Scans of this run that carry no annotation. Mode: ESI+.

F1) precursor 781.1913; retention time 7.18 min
strong (>30%): 781.190
weak (<5%): 223.043 224.044 225.039 266.982 284.995 285.996 286.993 299.048 300.047 301.044 355.059 356.061 357.057 358.057 359.018 360.019 361.016 371.091 372.092 373.088 431.081

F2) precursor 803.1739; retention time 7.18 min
strong (>30%): 359.046 467.096 468.098 541.117 542.118 543.117
medium (5-30%): 136.970 285.022 360.046 361.044 469.095 470.096 544.117 615.139
weak (<5%): 210.998 616.139

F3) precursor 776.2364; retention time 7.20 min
strong (>30%): 299.047 355.060 356.059 359.017
medium (5-30%): 149.015 167.029 223.043 225.023 281.036 284.994 297.066 300.047 301.046 341.005 357.056 360.018 361.016 371.091 372.092 373.082 429.081 430.085

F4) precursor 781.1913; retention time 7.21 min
strong (>30%): 781.191
weak (<5%): 223.043 224.044 225.027 284.993 285.995 286.993 299.047 300.048 301.045 341.006 355.059 356.060 357.056 358.059 359.018 360.018 361.016 371.092 372.092 373.088 431.081

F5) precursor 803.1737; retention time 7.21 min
strong (>30%): 359.046 467.097 468.098 541.118 542.119 543.116
medium (5-30%): 136.970 285.022 360.047 361.045 469.095 470.094 544.116 615.138
weak (<5%): 210.997 616.137

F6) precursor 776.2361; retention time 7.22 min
strong (>30%): 223.043 284.994 299.048 355.059 356.060 359.017
medium (5-30%): 149.015 167.029 225.023 266.982 281.035 297.068 300.048 341.005 357.057 360.019 361.018 371.091 372.091 373.082 429.082 430.083

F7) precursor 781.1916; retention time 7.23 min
strong (>30%): 781.191
weak (<5%): 149.016 167.029 223.043 224.044 225.025 281.036 284.995 285.995 286.993 299.047 300.049 301.045 355.059 356.060 357.057 358.056 359.018 360.017 361.016 373.088 431.082

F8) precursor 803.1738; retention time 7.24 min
strong (>30%): 359.046 467.097 468.097 541.118 542.119 543.117
medium (5-30%): 136.970 285.023 360.048 361.044 469.095 470.096 544.117 615.139
weak (<5%): 210.997 616.139

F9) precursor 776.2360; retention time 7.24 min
strong (>30%): 223.043 299.047 355.059 356.060 359.017
medium (5-30%): 167.028 225.023 266.981 281.035 284.994 285.995 300.050 301.044 341.007 357.056 360.018 361.016 371.091 372.092 373.081 429.081 430.083

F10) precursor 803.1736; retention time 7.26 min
strong (>30%): 359.046 467.096 468.097 541.118 542.119 543.117
medium (5-30%): 136.970 210.997 285.023 360.047 361.044 469.095 470.095 544.117 615.140
weak (<5%): 616.139

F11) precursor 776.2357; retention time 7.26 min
strong (>30%): 223.042 284.995 299.047 355.059 356.059 359.018
medium (5-30%): 73.005 149.015 167.029 225.024 281.035 285.995 297.070 300.047 301.045 341.007 357.057 360.017 361.015 371.091 429.082 430.081

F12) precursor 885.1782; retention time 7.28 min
strong (>30%): 467.097 541.117 880.948 881.279 881.615
medium (5-30%): 285.023 359.045 360.046 381.026 455.051 456.058 457.046 468.096 469.094 530.070 542.118 543.114 803.166 825.158 880.597 881.949 882.284

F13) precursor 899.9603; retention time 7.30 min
strong (>30%): 880.610 899.960
medium (5-30%): 438.280 496.330 880.278 880.944 881.278 881.607
weak (<5%): 157.095 228.963 409.258 467.297 496.825 505.334 583.391 852.572 856.573 856.835 878.353 881.949 896.293 897.598

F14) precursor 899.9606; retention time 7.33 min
strong (>30%): 899.962
medium (5-30%): 880.279 880.616 880.946 881.285
weak (<5%): 157.074 268.981 438.281 467.309 467.802 496.321 525.354 554.370 583.391 612.407 641.435 670.456 852.313 852.584 853.074 881.617 898.087

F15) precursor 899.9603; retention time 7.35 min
strong (>30%): 880.615 899.959
medium (5-30%): 880.278 880.949 881.286 881.622
weak (<5%): 157.096 172.954 351.216 438.281 467.300 496.322 525.347 525.847 554.366 852.586 852.834 853.333 856.326 856.835 878.091 879.313

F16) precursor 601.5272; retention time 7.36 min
strong (>30%): 519.257 601.528
medium (5-30%): 104.957 184.862 520.261 569.503
weak (<5%): 186.969 226.859 268.984 570.500

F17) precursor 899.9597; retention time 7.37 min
strong (>30%): 899.959
medium (5-30%): 880.273 880.612 880.948 881.280 881.614
weak (<5%): 117.058 244.148 409.255 438.279 467.304 467.798 496.326 496.827 554.374 583.391 670.457 852.828 853.065 856.326 881.957 895.959

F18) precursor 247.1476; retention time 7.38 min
strong (>30%): 124.054 148.057
medium (5-30%): 80.906 83.020 107.026 125.060 165.089 184.864
weak (<5%): 166.986 189.091

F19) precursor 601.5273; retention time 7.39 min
strong (>30%): 519.259 601.528
medium (5-30%): 104.957 184.865 186.971 520.262 569.502
weak (<5%): 172.952 266.874 284.799

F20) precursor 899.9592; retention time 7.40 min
strong (>30%): 899.959
medium (5-30%): 880.280 880.613 880.944 881.284
weak (<5%): 228.961 247.809 268.981 351.216 380.232 409.260 438.280 447.288 467.306 496.320 525.349 554.367 670.455 856.573 879.326 881.612 881.946

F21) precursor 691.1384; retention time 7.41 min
strong (>30%): 691.138
medium (5-30%): 687.443 688.446
weak (<5%): 104.956 184.865 186.967 196.971 223.039 228.962 254.962 268.977 299.057 300.055 301.040 355.060 357.053 380.233 431.074 496.322 667.205 680.465 689.483

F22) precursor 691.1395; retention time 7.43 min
strong (>30%): 691.139
medium (5-30%): 687.446
weak (<5%): 104.955 184.862 186.974 214.945 223.043 225.042 228.961 268.977 299.049 301.048 355.058 356.066 357.057 373.095 525.353 647.363 688.448 689.451 689.512 689.577

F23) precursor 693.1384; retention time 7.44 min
strong (>30%): 691.140 693.139
medium (5-30%): 691.470

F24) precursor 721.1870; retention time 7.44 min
strong (>30%): 685.440 721.188
medium (5-30%): 237.058 238.062 239.061 299.046 357.060
weak (<5%): 184.868 268.983 301.046 355.059 356.061 359.016 360.015 431.075 680.712 680.962 686.444 717.737

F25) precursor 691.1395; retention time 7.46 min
strong (>30%): 691.139
weak (<5%): 104.958 184.861 186.971 223.044 224.045 228.964 254.964 299.044 300.047 301.045 348.886 355.059 356.059 357.056 358.063 373.089 380.235 496.326 687.445 688.451 689.449

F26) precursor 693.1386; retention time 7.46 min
strong (>30%): 691.139 693.138
weak (<5%): 691.467

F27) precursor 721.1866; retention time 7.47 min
strong (>30%): 685.435 721.187
medium (5-30%): 237.060 238.061 355.061 356.061 357.058 359.020 431.077 686.435
weak (<5%): 104.956 176.039 184.865 223.043 239.059 284.989 299.047 300.051 301.044 360.019 361.015 680.465

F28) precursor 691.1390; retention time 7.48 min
strong (>30%): 691.138
medium (5-30%): 687.444
weak (<5%): 104.956 172.954 184.864 186.969 223.043 228.963 254.964 268.976 299.047 301.050 355.061 356.061 357.057 373.085 554.871 666.459 666.949 688.211 688.444 689.613

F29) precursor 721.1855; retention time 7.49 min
strong (>30%): 685.437 721.186
medium (5-30%): 237.060 238.057 299.047 355.057 356.060 357.058 361.014
weak (<5%): 223.042 239.058 284.993 300.051 301.046 343.001 358.054 359.017 360.023 431.080 680.462 680.964 686.440

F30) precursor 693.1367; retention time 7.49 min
strong (>30%): 691.138 693.135
medium (5-30%): 691.473
weak (<5%): 186.971 680.714

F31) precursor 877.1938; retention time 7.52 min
strong (>30%): 467.096 541.118 542.119 543.116
medium (5-30%): 359.046 360.047 433.069 434.069 435.067 468.098 469.095 544.115 615.139 616.138 617.138
weak (<5%): 210.998 361.044

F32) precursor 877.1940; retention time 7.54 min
strong (>30%): 359.046 467.096 541.118 542.119 543.116
medium (5-30%): 360.047 433.069 434.069 435.067 468.098 469.094 544.117 615.139 616.140
weak (<5%): 210.998 361.044 617.139

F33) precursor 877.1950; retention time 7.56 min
strong (>30%): 467.097 541.119 542.119 543.117
medium (5-30%): 359.047 360.047 433.069 434.070 435.067 468.099 469.096 544.117 615.138 616.140 617.139
weak (<5%): 361.045

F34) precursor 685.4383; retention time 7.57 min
strong (>30%): 685.438
weak (<5%): 104.956 172.955 186.969 299.050 355.055 519.260 520.254

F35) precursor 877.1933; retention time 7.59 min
strong (>30%): 467.097 541.119 542.119 543.117
medium (5-30%): 210.998 359.046 360.048 433.069 434.070 435.068 468.098 469.095 544.116 615.139 616.140
weak (<5%): 361.045 617.138

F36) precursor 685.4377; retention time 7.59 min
strong (>30%): 685.438
weak (<5%): 104.956 254.960 268.984 519.260 520.260 683.429

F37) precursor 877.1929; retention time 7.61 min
strong (>30%): 467.097 541.118 542.119 543.116
medium (5-30%): 359.046 360.047 433.069 434.070 435.066 468.097 469.096 544.116 615.139 616.140
weak (<5%): 210.997 285.023 361.044 617.138

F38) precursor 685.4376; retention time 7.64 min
strong (>30%): 685.437
weak (<5%): 184.865 186.972 519.257 520.259 647.362 648.369 666.210 666.710

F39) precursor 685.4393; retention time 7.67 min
strong (>30%): 685.439
weak (<5%): 104.959 172.954 176.041 184.864 186.971 268.981 519.255 520.261 647.368 648.368 666.215 683.443

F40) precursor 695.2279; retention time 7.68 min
strong (>30%): 691.721 691.978 692.226 695.226
medium (5-30%): 64.935 176.039 228.963 268.983 680.467 680.715 680.967 681.222 681.465 691.470 692.472 692.725
weak (<5%): 104.958 254.966 496.333 554.369 612.406 692.135

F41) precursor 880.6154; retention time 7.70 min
strong (>30%): 880.617
medium (5-30%): 359.048 433.070 467.096 541.120 542.119 543.114 639.108 841.577 878.101
weak (<5%): 254.964 434.070 468.099 469.092 615.146 640.097 699.064 842.076 877.845 878.190 878.351 878.589

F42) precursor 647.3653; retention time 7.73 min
strong (>30%): 647.364
weak (<5%): 104.957 132.956 172.951 175.006 176.987 184.865 186.971 209.924 228.963 268.982 336.976 587.552 608.415 609.418

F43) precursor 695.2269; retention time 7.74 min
strong (>30%): 691.721 695.227
medium (5-30%): 186.970 268.988 583.390 680.460 680.723 680.964 681.221 691.466 691.976 692.226 692.477
weak (<5%): 104.957 409.258 519.254 525.345 525.858 641.937 692.728 693.439 693.473

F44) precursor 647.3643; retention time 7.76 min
strong (>30%): 647.363
medium (5-30%): 608.423
weak (<5%): 104.957 156.960 176.039 184.865 186.974 228.960 254.968 266.876 268.983 323.148

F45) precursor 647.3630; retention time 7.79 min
strong (>30%): 647.362
medium (5-30%): 104.955 172.954 176.041 186.972 608.418 609.422
weak (<5%): 184.865 228.965 254.966 268.983

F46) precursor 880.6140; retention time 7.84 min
strong (>30%): 880.612
medium (5-30%): 228.963 299.041 373.062 374.064 380.235 467.096 541.117 542.121 543.121 713.123 795.212 797.217 825.158 841.824 842.067 878.096 878.341 878.591 878.841
weak (<5%): 285.016 468.097

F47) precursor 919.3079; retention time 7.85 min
strong (>30%): 899.626 899.956 900.291 900.633 916.185 917.175 919.306
medium (5-30%): 254.965 355.058 496.328 525.344 641.942 781.182 877.860 878.594 881.863 900.970 901.283 915.167 915.306 915.639
weak (<5%): 186.975

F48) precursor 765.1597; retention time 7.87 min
strong (>30%): 685.437 765.159
medium (5-30%): 686.440
weak (<5%): 102.093 104.958 223.044 224.047 225.018 268.980 299.046 300.047 301.050 355.060 356.056 358.057 519.263 681.231 687.445 728.236 742.512 761.426 761.760

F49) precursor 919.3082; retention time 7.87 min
strong (>30%): 899.626 899.958 900.299 900.629 916.174 917.180 919.307
medium (5-30%): 186.969 223.041 268.984 299.051 355.059 359.017 371.090 429.078 445.116 878.089 900.966 915.169 915.308 915.636 915.972

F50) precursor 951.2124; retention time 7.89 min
strong (>30%): 433.068 541.117 542.118 543.117
medium (5-30%): 359.046 434.069 435.066 467.096 468.097 469.096 507.090 544.117 615.138 616.138 617.137 797.205 798.208 899.623 899.959
weak (<5%): 210.998 508.093 900.293

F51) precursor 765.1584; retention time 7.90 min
strong (>30%): 685.436 765.159
medium (5-30%): 186.970 355.060 686.436
weak (<5%): 102.092 104.959 184.864 223.041 224.042 225.027 268.978 286.995 299.046 357.060 519.262 728.246 728.500 750.004 750.251 761.509 761.768

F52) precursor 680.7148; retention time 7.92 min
strong (>30%): 680.713
medium (5-30%): 519.257
weak (<5%): 104.957 172.954 176.040 184.860 186.972 228.959 268.979 313.183 380.235 409.258 495.264 495.310 520.259 525.841 552.338 607.388 612.911 663.457 666.711 677.475

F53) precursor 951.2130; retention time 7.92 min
strong (>30%): 433.069 541.118 542.119 543.117
medium (5-30%): 359.045 434.070 435.065 467.097 468.098 469.094 507.092 508.091 544.116 615.139 616.139 617.139 899.960
weak (<5%): 900.295

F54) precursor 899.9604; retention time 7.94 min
strong (>30%): 899.960
medium (5-30%): 880.609
weak (<5%): 117.056 233.155 373.062 380.237 467.301 496.328 525.343 541.117 543.111 554.375 582.887 612.407 787.044 817.198 854.585 856.075 880.280 880.943 881.288 881.608

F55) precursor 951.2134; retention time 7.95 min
strong (>30%): 433.069 541.118 542.120 543.117
medium (5-30%): 359.046 434.071 435.068 467.098 468.096 469.096 507.090 508.091 544.118 615.139 616.140 617.135

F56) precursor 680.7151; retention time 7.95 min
strong (>30%): 680.715
medium (5-30%): 519.256
weak (<5%): 64.934 186.970 254.968 266.872 389.252 409.252 438.285 467.304 496.322 520.260 525.354 525.845 551.320 554.376 583.897 607.390 608.395 612.414 663.450 666.459

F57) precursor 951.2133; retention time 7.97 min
strong (>30%): 433.068 541.118 542.119 543.116
medium (5-30%): 359.046 434.069 435.068 467.096 468.096 469.094 507.089 544.117 615.140 616.139 617.138
weak (<5%): 508.091 899.961

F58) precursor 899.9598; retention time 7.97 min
strong (>30%): 899.962
weak (<5%): 117.058 215.124 380.240 389.244 409.260 438.277 438.779 467.304 496.823 525.343 554.372 583.388 612.409 641.443 854.608 856.087 856.334 880.285 880.609 880.943 881.278

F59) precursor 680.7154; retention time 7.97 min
strong (>30%): 680.713
medium (5-30%): 519.256
weak (<5%): 104.956 176.038 184.866 186.102 186.972 268.979 380.242 409.258 409.775 454.974 495.265 496.325 520.255 525.341 551.324 583.393 607.386 663.462 665.953 678.444

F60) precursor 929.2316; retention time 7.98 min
strong (>30%): 929.229
medium (5-30%): 223.043 299.047 355.059 356.060 357.056 359.021 361.016 371.092 429.081 430.081 899.628 899.961 900.295
weak (<5%): 284.995 300.049 301.048 358.060 360.018 372.089 373.088 431.081

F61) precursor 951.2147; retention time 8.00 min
strong (>30%): 433.069 467.097 541.119 542.120 543.117
medium (5-30%): 359.047 434.070 435.068 468.099 469.096 507.091 508.091 544.117 615.141 616.140 617.137

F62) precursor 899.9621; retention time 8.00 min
strong (>30%): 899.962
weak (<5%): 380.238 409.260 438.282 467.301 496.323 525.352 554.368 554.875 583.395 583.897 641.429 670.957 795.548 853.587 856.326 856.570 857.080 880.282 880.612 880.948 881.276

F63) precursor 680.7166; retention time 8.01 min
strong (>30%): 680.715
medium (5-30%): 519.260
weak (<5%): 104.956 117.058 176.041 186.972 389.242 409.259 447.286 467.813 495.258 496.340 520.263 525.362 551.318 607.402 608.398 664.458 666.255 677.496 678.373 678.479

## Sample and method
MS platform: impact HD
Run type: blank
Project: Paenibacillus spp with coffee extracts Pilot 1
